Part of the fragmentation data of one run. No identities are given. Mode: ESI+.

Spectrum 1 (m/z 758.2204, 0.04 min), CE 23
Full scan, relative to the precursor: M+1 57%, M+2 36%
strong (>30%): 281.051 299.061 355.070 359.029 415.037 429.088 503.106
medium (5-30%): 86.005 148.865 149.045 167.056 221.085 225.043 231.048 239.095 295.103 313.077 333.856 341.019

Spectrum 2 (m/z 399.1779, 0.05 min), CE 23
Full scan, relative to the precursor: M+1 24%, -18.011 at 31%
strong (>30%): 399.178
weak (<5%): 52.899 197.818 228.964

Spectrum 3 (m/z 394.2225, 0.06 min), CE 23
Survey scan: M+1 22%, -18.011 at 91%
strong (>30%): 73.079 74.083 88.978 143.059 148.167 211.899 211.961 229.145 229.877 246.949 272.139

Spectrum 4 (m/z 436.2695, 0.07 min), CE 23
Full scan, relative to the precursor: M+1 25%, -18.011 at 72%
strong (>30%): 61.977 64.958 154.071 194.809 228.963 242.930 374.353 394.349

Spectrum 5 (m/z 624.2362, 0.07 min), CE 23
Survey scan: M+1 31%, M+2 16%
strong (>30%): 119.054 180.984 199.240 228.966 500.284

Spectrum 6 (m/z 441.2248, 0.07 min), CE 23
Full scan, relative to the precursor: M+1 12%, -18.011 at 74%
strong (>30%): 441.224
weak (<5%): 53.014 77.930 117.032 382.870 426.268

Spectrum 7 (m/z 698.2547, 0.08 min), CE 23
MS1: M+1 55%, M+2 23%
strong (>30%): 76.428 83.505 146.668 146.964 212.327 228.965 268.334 281.415

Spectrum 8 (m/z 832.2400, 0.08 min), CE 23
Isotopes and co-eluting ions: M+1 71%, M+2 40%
strong (>30%): 355.070
medium (5-30%): 91.034 148.946 155.833 202.089 221.085 239.095 281.051 299.062 361.232 390.666 415.038 429.089 730.959

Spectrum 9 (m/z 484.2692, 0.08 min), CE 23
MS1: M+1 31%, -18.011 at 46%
strong (>30%): 228.966 484.275
medium (5-30%): 352.143 384.845 396.383 402.271 443.745

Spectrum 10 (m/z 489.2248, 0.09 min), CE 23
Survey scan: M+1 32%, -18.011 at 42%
strong (>30%): 489.225
medium (5-30%): 89.024 228.966 418.991

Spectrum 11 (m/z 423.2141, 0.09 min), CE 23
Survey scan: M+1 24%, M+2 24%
strong (>30%): 423.213
medium (5-30%): 202.089
weak (<5%): 51.946 100.867 198.976

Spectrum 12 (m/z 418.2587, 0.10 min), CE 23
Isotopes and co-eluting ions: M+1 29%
strong (>30%): 97.953 133.940 210.788 342.393

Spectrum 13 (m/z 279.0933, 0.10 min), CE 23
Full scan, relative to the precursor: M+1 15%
strong (>30%): 279.093
medium (5-30%): 152.941
weak (<5%): 69.877 192.222 277.207

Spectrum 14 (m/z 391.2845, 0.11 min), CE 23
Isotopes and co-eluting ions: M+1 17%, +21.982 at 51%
strong (>30%): 136.000 202.089 228.961 236.789 354.800

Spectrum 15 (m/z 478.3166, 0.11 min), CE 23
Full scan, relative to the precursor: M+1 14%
strong (>30%): 55.062 149.981 202.089 319.097 330.975 333.817 428.033

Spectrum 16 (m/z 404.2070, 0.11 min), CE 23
strong (>30%): 74.085 102.878 265.163 277.754

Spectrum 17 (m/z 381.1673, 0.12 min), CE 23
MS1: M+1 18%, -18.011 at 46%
strong (>30%): 381.167
medium (5-30%): 104.039 115.126 146.972 192.771 202.066
weak (<5%): 61.991

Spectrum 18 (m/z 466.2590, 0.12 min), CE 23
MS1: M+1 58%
strong (>30%): 54.067 55.053 119.130 161.991 426.975 458.176 458.871

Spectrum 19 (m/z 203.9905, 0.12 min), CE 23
strong (>30%): 203.991
medium (5-30%): 49.900 52.080 88.978 103.956 145.020 156.973 202.066

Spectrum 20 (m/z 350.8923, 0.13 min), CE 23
strong (>30%): 90.977 93.028 181.008 194.786 202.089

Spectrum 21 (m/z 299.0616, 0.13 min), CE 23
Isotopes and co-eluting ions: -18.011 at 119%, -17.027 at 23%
strong (>30%): 88.106 103.132 124.094 192.971 225.127 228.961

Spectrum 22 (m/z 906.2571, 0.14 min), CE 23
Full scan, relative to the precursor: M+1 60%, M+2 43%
strong (>30%): 152.174 179.183 194.075 202.066 202.089 228.965 325.201 355.070 359.027 429.087 435.726 445.516 533.516 591.016 647.227 810.103 859.389

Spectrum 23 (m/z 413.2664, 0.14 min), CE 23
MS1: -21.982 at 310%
strong (>30%): 413.266
medium (5-30%): 52.952 118.026 127.111 143.869

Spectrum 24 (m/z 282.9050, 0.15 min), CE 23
strong (>30%): 51.991 61.926 100.933 103.036 171.193 202.089 219.201

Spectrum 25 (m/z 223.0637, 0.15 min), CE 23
strong (>30%): 202.089 223.063
medium (5-30%): 90.070 144.137 203.036

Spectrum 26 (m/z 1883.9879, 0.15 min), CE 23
strong (>30%): 178.277 198.221 202.066 207.808 210.716 267.503 269.129 371.075 467.434 520.472 526.984 597.378 622.671 1050.925 1730.007

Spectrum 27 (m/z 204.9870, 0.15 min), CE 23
strong (>30%): 204.987
medium (5-30%): 75.996 75.999 88.978 153.936 202.066

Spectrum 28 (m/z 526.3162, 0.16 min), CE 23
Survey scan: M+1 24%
strong (>30%): 83.028 141.188 168.986 215.921 264.969 296.003 300.841 314.819 512.943

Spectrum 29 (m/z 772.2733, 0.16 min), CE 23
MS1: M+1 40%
strong (>30%): 110.094 172.147 347.328 451.769 641.365 648.415

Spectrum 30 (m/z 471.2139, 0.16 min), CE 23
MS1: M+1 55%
strong (>30%): 471.214
medium (5-30%): 57.923 144.037 237.920 360.222 377.038 410.938

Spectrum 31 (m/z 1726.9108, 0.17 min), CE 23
strong (>30%): 187.087 189.469 228.770 228.960 228.973 315.106 326.803 391.328 963.467 1290.117 1438.729

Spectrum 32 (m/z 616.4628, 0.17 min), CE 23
strong (>30%): 202.089 375.226 384.985 441.444

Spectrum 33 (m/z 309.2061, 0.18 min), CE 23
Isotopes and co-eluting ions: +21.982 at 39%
strong (>30%): 57.016 155.863 188.776 221.870 222.976 237.154

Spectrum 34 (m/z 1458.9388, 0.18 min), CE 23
strong (>30%): 341.364 404.055 708.187 891.827 1069.328 1087.863 1208.613

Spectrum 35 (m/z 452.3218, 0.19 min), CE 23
strong (>30%): 56.932 65.030 86.074 88.978 154.954 172.075 202.089 228.963 294.772 364.407

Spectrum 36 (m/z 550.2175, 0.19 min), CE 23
strong (>30%): 111.054 136.157 281.779 306.856 360.087 363.112

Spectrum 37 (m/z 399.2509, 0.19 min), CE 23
strong (>30%): 65.889 76.969 79.974 150.872 228.196 228.965 265.927 380.263

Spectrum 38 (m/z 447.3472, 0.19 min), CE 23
strong (>30%): 118.079 119.156 202.066 248.264 256.725 410.354 429.144

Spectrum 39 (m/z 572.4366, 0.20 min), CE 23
strong (>30%): 88.979 98.931 114.963 228.970 392.849

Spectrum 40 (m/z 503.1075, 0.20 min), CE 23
strong (>30%): 149.045 194.023 228.966 281.051 299.062 415.036
medium (5-30%): 143.913 162.057 227.237 392.947

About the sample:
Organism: Homo sapiens
MS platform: Thermo Orbitrap Exploris 240
Study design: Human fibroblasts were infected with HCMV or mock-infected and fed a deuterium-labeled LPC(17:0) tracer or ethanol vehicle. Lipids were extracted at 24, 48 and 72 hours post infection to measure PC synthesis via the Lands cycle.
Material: cultured fibroblast cells
Strain: HFF-hTERT fibroblasts
Time: 24 hours post infection
Treatment: HCMV infection (TB40/E-GFP)
Dataset: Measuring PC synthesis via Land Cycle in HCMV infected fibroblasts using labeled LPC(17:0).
